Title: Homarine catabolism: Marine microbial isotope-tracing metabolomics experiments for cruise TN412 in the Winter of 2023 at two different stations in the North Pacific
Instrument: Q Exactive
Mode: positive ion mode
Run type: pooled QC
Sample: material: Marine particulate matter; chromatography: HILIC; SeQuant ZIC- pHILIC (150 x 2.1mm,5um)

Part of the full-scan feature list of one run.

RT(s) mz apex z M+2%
719 282.118 2.9e5 1 -
722 291.069 3.2e6 1 2
722 286.113 1.7e6 1 3
722 313.051 7.0e5 1 -
723 84.045 7.5e5 1 3
723 148.074 3.9e5 1 7
724 147.076 4.9e6 1 1
724 130.050 3.2e6 1 1
724 169.058 4.8e5 1 -
724 148.080 3.3e5 1 17
725 333.129 1.9e6 1 2
729 144.982 2.5e5 - -
732 365.106 1.5e6 1 3
732 360.150 3.6e5 1 4
732 149.023 3.0e5 - -
733 97.992 2.7e5 - -
733 104.107 2.7e5 1 -
736 90.056 3.3e5 - -
743 148.060 4.6e5 - -
743 97.992 3.0e5 - -
751 106.050 6.7e5 1 -
752 150.014 3.1e5 - -
753 76.040 2.7e5 - -
761 136.064 2.9e5 - -
762 192.024 1.1e6 1 -
762 234.077 8.8e5 1 -
762 214.006 3.9e5 1 -
764 148.060 9.7e6 1 2
764 130.050 2.1e6 1 2
764 84.045 1.6e6 1 4
764 154.074 1.4e6 - -
764 149.058 9.7e5 1 12
764 153.077 9.0e5 - -
764 102.055 4.8e5 1 4
764 170.042 3.2e5 1 -
765 89.055 3.1e5 - -
765 136.064 2.7e5 - -
765 153.071 2.5e5 - -
766 176.103 5.9e5 1 -
766 198.085 4.7e5 1 -
767 159.077 3.9e5 - -
769 184.073 3.0e5 - -
773 139.018 3.2e5 - -
775 72.081 2.6e5 - -
779 134.045 5.1e5 1 -
779 178.009 3.5e5 1 -
779 141.001 3.2e5 - -
786 139.018 3.1e5 - -
786 88.076 2.7e5 - -
793 97.992 3.4e5 - -
797 88.076 2.4e5 1 -
804 128.954 1.4e7 1 1
804 87.092 5.6e6 - -
804 118.087 5.2e6 1 -
804 62.982 4.2e6 - -
804 80.948 3.7e6 - -
804 74.097 3.3e6 1 -
804 111.092 1.6e6 - -
804 75.056 1.5e6 - -
804 83.061 1.5e6 - -
804 101.071 1.4e6 - -
804 168.946 1.1e6 - -
804 76.076 1.1e6 - -
804 85.077 1.1e6 - -
804 97.077 1.0e6 - -
804 103.087 8.9e5 - -
804 98.072 8.9e5 1 -
804 117.103 8.7e5 - -
804 117.066 8.1e5 - -
804 99.056 7.3e5 - -
804 234.918 6.5e5 - -
804 73.077 6.4e5 - -
804 69.045 5.6e5 - -
804 272.970 5.3e5 - -
804 124.087 5.2e5 1 -
804 113.071 5.1e5 - -
804 102.067 5.0e5 - -
804 64.017 4.8e5 - -
804 114.067 4.7e5 - -
804 309.041 4.7e5 - -
804 106.087 4.4e5 - -
804 186.912 4.3e5 - -
804 89.072 4.3e5 - -
804 90.092 4.2e5 - -
804 100.087 4.0e5 - -
804 60.064 3.8e5 - -
804 91.051 3.3e5 - -
804 95.061 3.1e5 - -
804 141.114 3.0e5 - -
804 88.076 2.9e5 - -
804 274.910 2.9e5 - -
804 140.082 2.9e5 - -
804 147.077 2.7e5 - -
804 101.108 2.7e5 - -
804 113.108 2.6e5 - -
804 109.076 2.5e5 - -
815 123.041 2.7e5 1 -
816 97.992 3.5e5 - -
818 274.910 3.3e5 - -
825 62.061 7.1e5 1 -
